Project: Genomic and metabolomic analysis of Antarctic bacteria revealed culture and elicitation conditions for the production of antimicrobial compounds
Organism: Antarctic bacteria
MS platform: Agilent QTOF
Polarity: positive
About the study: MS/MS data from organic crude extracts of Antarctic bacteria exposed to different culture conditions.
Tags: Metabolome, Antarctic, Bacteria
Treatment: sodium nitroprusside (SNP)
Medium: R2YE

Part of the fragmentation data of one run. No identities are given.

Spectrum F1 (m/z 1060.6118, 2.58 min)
#m/e  RelativeIntensity
291.190  60
439.192  37
462.447  42
474.460  86
531.489  62
644.647  62
672.670  83
719.686  77
747.729  44
939.315  47
989.077  53
1017.064  100
1018.072  58
1018.122  98

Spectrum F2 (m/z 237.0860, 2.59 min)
#m/e  RelativeIntensity
56.031  19
74.047  4
89.045  10
90.021  11
136.044  100
137.050  32
145.073  8
164.049  67
165.054  26
191.112  38
192.089  26
192.106  20
209.123  11

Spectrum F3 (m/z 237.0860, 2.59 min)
#m/e  RelativeIntensity
57.054  4
74.047  5
80.035  3
108.039  10
135.055  8
136.044  100
137.046  11
163.102  3
164.047  3
191.107  16
193.086  2

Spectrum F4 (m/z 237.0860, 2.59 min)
#m/e  RelativeIntensity
54.014  11
56.029  6
57.015  6
63.005  12
80.037  72
90.024  23
106.021  32
108.040  100
109.041  13
118.026  5
121.066  6
135.058  11
136.043  42
148.077  5

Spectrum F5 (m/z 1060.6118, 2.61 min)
#m/e  RelativeIntensity
515.271  1
591.207  1
802.445  1
839.296  2
931.546  1
960.645  1
988.569  1
1016.615  2
1017.604  2
1032.657  1
1042.201  1
1055.056  1
1055.786  1
1060.621  100

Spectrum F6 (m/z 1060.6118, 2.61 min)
#m/e  RelativeIntensity
351.171  2
377.215  3
404.177  2
408.234  2
719.407  2
922.702  2
944.520  4
944.602  1
989.526  2
1016.587  3
1017.610  2
1032.635  3
1055.157  2
1060.621  100

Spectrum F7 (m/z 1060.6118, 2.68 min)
#m/e  RelativeIntensity
540.807  46
649.893  56
664.631  100
903.926  75
931.983  28
989.030  38
1017.048  41
1017.169  22
1018.513  62
1033.087  29
1043.084  45
1049.434  47
1055.881  51
1057.736  22

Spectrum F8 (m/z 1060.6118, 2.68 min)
#m/e  RelativeIntensity
420.399  41
422.351  41
434.425  67
509.457  45
535.510  61
712.689  41
833.826  50
931.984  34
989.026  68
1017.081  86
1033.066  100
1033.110  61
1034.095  54
1056.184  57

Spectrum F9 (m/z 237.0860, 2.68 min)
#m/e  RelativeIntensity
80.040  17
83.070  22
89.049  56
133.088  100
136.044  27
164.053  97
191.119  41

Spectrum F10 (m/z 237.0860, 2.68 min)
#m/e  RelativeIntensity
53.020  23
55.035  12
56.031  8
74.045  23
80.037  100
90.024  34
91.032  9
106.023  18
106.043  10
108.040  77
135.063  18
136.045  45
136.062  35
154.085  21

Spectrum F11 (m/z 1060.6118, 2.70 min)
#m/e  RelativeIntensity
534.365  2
542.294  2
731.439  1
801.556  1
887.495  1
902.519  2
988.568  1
1054.942  1
1060.620  100

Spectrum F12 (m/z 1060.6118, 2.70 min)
#m/e  RelativeIntensity
462.310  1
615.806  1
618.044  2
733.417  3
749.143  1
869.758  3
979.619  1
990.591  3
1016.574  4
1032.599  2
1033.634  1
1051.514  1
1052.606  1
1060.618  100

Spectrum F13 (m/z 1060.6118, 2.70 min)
#m/e  RelativeIntensity
544.311  2
558.355  2
735.408  2
843.466  2
889.499  3
900.558  3
950.639  2
988.600  2
1016.574  6
1016.597  5
1017.578  5
1032.645  2
1039.125  2
1060.622  100

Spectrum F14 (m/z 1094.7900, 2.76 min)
#m/e  RelativeIntensity
259.178  1
366.269  1
369.027  1
459.338  1
939.613  1
966.661  5
966.707  1
967.656  2
967.739  1
1027.160  1
1032.565  2
1078.656  1
1088.673  1
1094.791  100

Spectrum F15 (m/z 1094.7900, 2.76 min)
#m/e  RelativeIntensity
104.894  3
374.237  3
485.353  3
740.531  2
853.582  2
911.558  2
966.669  5
967.669  10
992.594  2
1013.520  2
1038.640  2
1056.660  2
1066.799  2
1094.792  100

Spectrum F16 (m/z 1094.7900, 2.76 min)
#m/e  RelativeIntensity
86.099  6
138.130  8
445.286  6
671.463  6
763.563  6
839.575  6
853.596  5
966.670  100
967.677  68
968.669  19
993.614  5
1024.607  6
1039.589  9
1094.787  57

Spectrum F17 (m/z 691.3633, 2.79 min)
#m/e  RelativeIntensity
111.089  25
196.000  13
305.250  27
313.222  12
455.299  11
506.455  17
538.484  5
636.343  9
636.922  7
691.366  100

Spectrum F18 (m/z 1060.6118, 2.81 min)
#m/e  RelativeIntensity
1060.621  100
1061.073  1

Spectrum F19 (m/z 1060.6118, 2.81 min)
#m/e  RelativeIntensity
1060.620  100
1061.018  1

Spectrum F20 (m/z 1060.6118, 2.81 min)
#m/e  RelativeIntensity
59.051  1
1016.582  2
1032.666  1
1060.620  100

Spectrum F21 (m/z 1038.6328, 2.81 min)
#m/e  RelativeIntensity
161.028  1
527.288  1
769.456  1
955.178  1
955.615  1
1020.603  1
1038.639  100

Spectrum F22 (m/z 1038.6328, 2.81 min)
#m/e  RelativeIntensity
153.096  1
159.093  1
191.883  1
300.186  1
470.265  2
470.297  1
541.323  1
595.357  2
739.439  1
809.453  1
827.652  1
939.557  1
1020.604  2
1038.639  100

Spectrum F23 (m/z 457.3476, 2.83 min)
#m/e  RelativeIntensity
153.093  1
188.065  2
248.874  1
441.330  1
457.351  100

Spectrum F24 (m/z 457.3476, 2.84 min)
#m/e  RelativeIntensity
57.069  18
88.079  22
128.074  21
146.054  33
186.084  4
266.282  37
457.351  100

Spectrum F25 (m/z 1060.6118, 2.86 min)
#m/e  RelativeIntensity
1060.624  100

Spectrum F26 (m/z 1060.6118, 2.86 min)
#m/e  RelativeIntensity
306.777  1
1060.624  100

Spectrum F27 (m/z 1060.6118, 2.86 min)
#m/e  RelativeIntensity
264.163  1
417.241  1
890.158  1
899.491  1
1016.584  1
1017.601  1
1032.617  1
1060.623  100

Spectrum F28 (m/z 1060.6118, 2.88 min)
#m/e  RelativeIntensity
178.850  1
799.076  1
987.611  1
1016.573  1
1060.622  100

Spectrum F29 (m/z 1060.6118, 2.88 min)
#m/e  RelativeIntensity
157.122  1
243.117  1
256.832  1
884.350  1
1060.620  100

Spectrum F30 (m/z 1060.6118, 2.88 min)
#m/e  RelativeIntensity
409.267  1
858.339  1
931.596  1
1016.584  2
1017.587  1
1017.620  1
1032.613  1
1060.620  100

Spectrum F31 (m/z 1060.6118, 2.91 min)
#m/e  RelativeIntensity
632.388  1
1032.611  1
1060.623  100

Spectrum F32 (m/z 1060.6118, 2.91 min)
#m/e  RelativeIntensity
363.241  1
573.341  1
767.925  1
988.578  1
1016.580  1
1032.645  1
1057.927  1
1060.621  100

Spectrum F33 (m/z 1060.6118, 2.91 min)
#m/e  RelativeIntensity
273.202  1
303.345  1
671.443  1
734.426  1
919.273  1
1016.578  1
1034.015  1
1060.622  100

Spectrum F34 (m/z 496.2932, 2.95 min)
#m/e  RelativeIntensity
110.100  5
496.298  100

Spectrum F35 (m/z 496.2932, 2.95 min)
#m/e  RelativeIntensity
57.069  67
228.227  28
233.070  100
257.262  61
269.246  89
274.267  53
439.480  10

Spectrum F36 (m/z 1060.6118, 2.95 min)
#m/e  RelativeIntensity
1032.620  1
1060.623  100

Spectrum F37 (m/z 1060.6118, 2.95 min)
#m/e  RelativeIntensity
713.668  1
1060.622  100

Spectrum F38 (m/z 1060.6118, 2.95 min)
#m/e  RelativeIntensity
207.985  1
464.251  1
751.246  1
853.458  1
1016.583  1
1032.579  1
1032.627  1
1042.593  1
1060.620  100

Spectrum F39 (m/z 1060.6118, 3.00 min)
#m/e  RelativeIntensity
70.064  1
249.186  1
525.400  1
815.446  1
1020.327  1
1060.622  100

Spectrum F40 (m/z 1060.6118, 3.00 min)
#m/e  RelativeIntensity
263.158  1
839.061  1
913.786  1
917.521  1
931.590  1
988.581  1
997.635  1
1032.627  1
1060.623  100

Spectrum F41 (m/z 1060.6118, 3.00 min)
#m/e  RelativeIntensity
59.046  1
447.263  1
491.280  1
931.569  1
931.723  2
988.570  1
998.586  1
1002.393  1
1017.599  1
1018.599  1
1033.605  1
1044.594  1
1055.943  1
1060.621  100

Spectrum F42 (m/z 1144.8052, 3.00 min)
#m/e  RelativeIntensity
496.929  1
1144.816  100

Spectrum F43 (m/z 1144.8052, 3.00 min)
#m/e  RelativeIntensity
278.180  1
1144.815  100

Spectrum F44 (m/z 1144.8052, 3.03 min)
#m/e  RelativeIntensity
309.181  1
573.443  2
1104.201  2
1114.463  2
1135.989  1
1139.862  2
1141.076  1
1144.814  100

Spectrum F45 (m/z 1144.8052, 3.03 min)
#m/e  RelativeIntensity
184.071  1
888.870  1
1082.731  1
1123.182  1
1131.891  2
1137.845  2
1138.065  1
1144.812  100

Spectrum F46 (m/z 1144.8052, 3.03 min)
#m/e  RelativeIntensity
97.060  3
115.070  2
370.684  1
415.256  2
425.261  2
464.315  2
482.334  3
619.446  3
672.524  2
765.458  2
1059.698  2
1103.511  2
1117.802  2
1144.809  100

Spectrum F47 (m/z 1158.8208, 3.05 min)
#m/e  RelativeIntensity
519.400  1
629.001  1
684.950  1
1017.797  1
1027.787  1
1028.450  1
1156.392  1
1158.831  100

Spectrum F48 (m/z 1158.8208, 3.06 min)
#m/e  RelativeIntensity
880.384  1
1130.825  1
1131.848  1
1154.065  1
1158.829  100

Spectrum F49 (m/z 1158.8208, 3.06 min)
#m/e  RelativeIntensity
71.082  1
87.042  1
117.089  1
150.880  1
287.167  1
337.225  1
638.392  1
680.848  1
1158.827  100

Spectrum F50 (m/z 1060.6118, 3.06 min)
#m/e  RelativeIntensity
471.272  1
875.533  1
1016.572  1
1025.648  1
1032.599  1
1042.582  1
1060.619  100

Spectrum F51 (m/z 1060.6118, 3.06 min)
#m/e  RelativeIntensity
375.191  1
1056.009  1
1060.619  100

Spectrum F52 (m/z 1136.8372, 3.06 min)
#m/e  RelativeIntensity
84.081  9
86.092  5
253.191  2
261.164  3
322.293  2
374.249  2
480.404  2
537.417  2
544.360  3
953.698  2
1094.190  2
1108.820  2
1130.553  2
1136.841  100

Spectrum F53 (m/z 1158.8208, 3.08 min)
#m/e  RelativeIntensity
1131.822  1
1152.788  1
1152.957  1
1158.826  100

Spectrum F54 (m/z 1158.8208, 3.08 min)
#m/e  RelativeIntensity
314.875  1
588.449  1
1033.801  1
1158.830  100

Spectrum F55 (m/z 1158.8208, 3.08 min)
#m/e  RelativeIntensity
87.043  2
134.916  1
351.195  1
381.881  1
443.309  1
927.706  1
1158.829  100

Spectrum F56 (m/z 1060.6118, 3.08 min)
#m/e  RelativeIntensity
309.196  1
1016.618  1
1057.302  1
1060.619  100

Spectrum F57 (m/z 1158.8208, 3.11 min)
#m/e  RelativeIntensity
203.132  3
346.309  4
538.349  1
693.417  3
758.258  1
980.670  2
990.571  6
990.633  1
1151.868  2
1158.829  100

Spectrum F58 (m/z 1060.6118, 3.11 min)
#m/e  RelativeIntensity
202.817  1
719.415  1
802.582  1
1020.113  1
1054.370  1
1060.619  100

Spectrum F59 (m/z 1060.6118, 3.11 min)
#m/e  RelativeIntensity
264.157  1
322.680  1
422.212  1
449.657  1
477.294  1
536.547  1
679.966  1
748.198  1
1003.831  1
1032.613  1
1058.427  1
1060.619  100

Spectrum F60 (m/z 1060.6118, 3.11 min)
#m/e  RelativeIntensity
169.987  2
263.142  1
375.228  2
391.215  1
393.472  1
498.373  1
552.220  2
722.044  1
775.500  1
1016.573  1
1019.078  1
1032.645  1
1058.326  1
1060.621  100

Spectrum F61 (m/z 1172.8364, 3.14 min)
#m/e  RelativeIntensity
201.096  1
787.576  1
1172.846  100

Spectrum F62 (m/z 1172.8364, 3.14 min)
#m/e  RelativeIntensity
59.053  1
199.076  1
615.476  1
1172.845  100

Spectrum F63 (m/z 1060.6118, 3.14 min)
#m/e  RelativeIntensity
352.942  1
497.293  1
719.412  1
910.148  1
1016.550  1
1058.778  1
1060.617  100

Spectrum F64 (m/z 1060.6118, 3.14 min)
#m/e  RelativeIntensity
261.002  1
574.268  1
628.394  1
901.574  1
902.578  1
925.717  1
969.870  1
975.704  1
1032.687  1
1054.158  1
1054.985  1
1055.494  1
1060.615  100

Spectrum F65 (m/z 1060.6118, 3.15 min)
#m/e  RelativeIntensity
252.108  1
292.205  1
400.283  1
438.503  1
517.296  1
720.426  1
735.399  1
902.599  1
931.513  1
975.665  1
976.608  1
1016.583  1
1032.613  1
1060.615  100

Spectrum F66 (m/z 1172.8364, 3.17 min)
#m/e  RelativeIntensity
203.977  1
783.609  2
1013.731  1
1144.844  1
1166.186  1
1168.175  1
1169.506  1
1171.051  2
1172.839  100

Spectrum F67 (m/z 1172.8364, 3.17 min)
#m/e  RelativeIntensity
967.428  1
1085.706  1
1144.842  2
1166.575  2
1172.839  100

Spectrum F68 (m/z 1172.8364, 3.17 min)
#m/e  RelativeIntensity
117.088  3
465.322  4
481.321  3
538.315  3
651.467  3
789.732  6
939.690  3
1159.649  1
1165.914  1
1172.834  100

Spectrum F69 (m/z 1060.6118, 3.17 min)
#m/e  RelativeIntensity
475.045  1
918.159  1
1011.430  1
1042.669  1
1046.234  1
1060.617  100

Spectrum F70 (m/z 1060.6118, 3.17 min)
#m/e  RelativeIntensity
59.047  1
184.093  1
907.555  1
989.579  1
1055.683  1
1060.618  100

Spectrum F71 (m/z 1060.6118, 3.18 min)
#m/e  RelativeIntensity
59.052  2
192.130  2
216.949  1
292.204  2
462.290  1
535.289  2
620.317  3
841.479  1
847.468  1
890.459  1
954.407  1
1016.589  1
1054.291  1
1060.618  100

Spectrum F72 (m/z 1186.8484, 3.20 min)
#m/e  RelativeIntensity
377.251  1
472.343  1
1041.296  1
1045.718  1
1186.857  100

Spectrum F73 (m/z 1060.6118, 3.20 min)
#m/e  RelativeIntensity
787.469  1
807.053  1
1016.628  1
1055.592  1
1058.714  1
1060.612  100

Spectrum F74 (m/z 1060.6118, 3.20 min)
#m/e  RelativeIntensity
108.882  1
132.104  3
242.282  2
432.924  2
701.938  1
902.572  1
1016.782  1
1017.565  1
1046.792  1
1051.866  1
1055.039  1
1060.614  100

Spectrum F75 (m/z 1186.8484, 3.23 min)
#m/e  RelativeIntensity
87.042  4
706.370  2
758.552  1
1064.748  2
1073.782  1
1179.521  1
1180.210  1
1181.060  1
1186.855  100

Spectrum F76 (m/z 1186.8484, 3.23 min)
#m/e  RelativeIntensity
59.045  8
175.132  2
330.712  1
499.947  1
531.367  1
715.128  1
1045.807  1
1066.012  3
1145.305  2
1169.909  1
1179.663  1
1180.733  1
1185.145  2
1186.858  100

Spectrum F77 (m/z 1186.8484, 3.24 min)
#m/e  RelativeIntensity
87.041  3
175.127  1
233.163  3
261.164  5
567.982  1
732.588  2
785.643  2
871.054  1
958.603  1
1133.933  3
1143.355  1
1161.680  1
1178.844  1
1186.854  100

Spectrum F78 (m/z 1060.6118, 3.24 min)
#m/e  RelativeIntensity
462.290  1
477.339  1
672.912  1
786.480  1
933.546  1
945.667  1
1027.319  1
1054.292  1
1060.618  100

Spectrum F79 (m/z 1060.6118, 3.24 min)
#m/e  RelativeIntensity
231.292  1
232.858  1
329.209  1
733.432  2
873.107  1
923.490  2
1016.577  1
1057.202  1
1060.616  100

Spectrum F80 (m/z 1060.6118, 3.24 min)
#m/e  RelativeIntensity
161.115  1
170.080  1
175.135  3
246.127  3
247.082  1
446.224  3
446.312  1
689.435  2
761.441  1
832.506  2
1016.575  2
1017.589  1
1044.435  1
1060.618  100

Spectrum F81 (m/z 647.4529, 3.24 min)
#m/e  RelativeIntensity
147.116  8
429.082  4
475.267  8
631.311  3
647.449  100

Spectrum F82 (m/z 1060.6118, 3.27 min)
#m/e  RelativeIntensity
691.416  1
701.235  1
912.465  1
947.901  1
972.577  1
988.628  1
1019.262  1
1032.646  1
1043.587  1
1055.146  1
1058.754  1
1060.615  100

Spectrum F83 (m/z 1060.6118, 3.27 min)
#m/e  RelativeIntensity
919.889  1
988.584  1
1016.578  2
1042.581  1
1055.247  1
1060.616  100

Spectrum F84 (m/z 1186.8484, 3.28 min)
#m/e  RelativeIntensity
902.386  1
1170.075  5
1179.343  2
1180.210  1
1182.254  1
1183.622  3
1184.145  1
1186.853  100

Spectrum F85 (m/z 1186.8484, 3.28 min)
#m/e  RelativeIntensity
166.078  6
200.115  13
560.934  6
873.608  2
891.066  2
917.033  3
989.235  6
1004.759  6
1055.741  4
1146.566  1
1165.342  4
1184.122  1
1184.252  2
1186.850  100

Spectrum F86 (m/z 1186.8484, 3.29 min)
#m/e  RelativeIntensity
59.047  7
123.083  5
145.090  5
203.126  6
233.172  6
313.757  6
315.221  8
445.270  9
583.486  4
590.398  4
755.471  6
815.623  4
881.568  8
1186.857  100

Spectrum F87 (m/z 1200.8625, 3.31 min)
#m/e  RelativeIntensity
991.757  1
1195.053  1
1195.546  1
1200.871  100

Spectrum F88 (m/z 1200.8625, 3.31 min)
#m/e  RelativeIntensity
347.191  1
369.130  1
429.081  1
587.318  1
741.985  2
817.591  1
1059.790  1
1200.871  100

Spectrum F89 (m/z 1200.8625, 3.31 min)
#m/e  RelativeIntensity
115.078  1
117.093  1
175.128  1
189.828  4
219.131  1
389.254  1
403.221  1
465.330  2
580.400  1
665.466  1
806.522  1
1017.401  1
1126.790  1
1200.871  100

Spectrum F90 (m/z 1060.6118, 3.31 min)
#m/e  RelativeIntensity
398.237  1
449.312  2
505.296  2
673.483  2
771.771  1
784.604  3
889.974  1
932.815  1
1047.080  1
1054.246  1
1055.302  1
1060.616  100

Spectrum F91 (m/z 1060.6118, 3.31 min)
#m/e  RelativeIntensity
549.639  1
705.158  1
776.929  1
860.483  1
917.572  1
983.112  1
1016.640  1
1042.625  1
1055.066  1
1056.774  1
1060.618  100
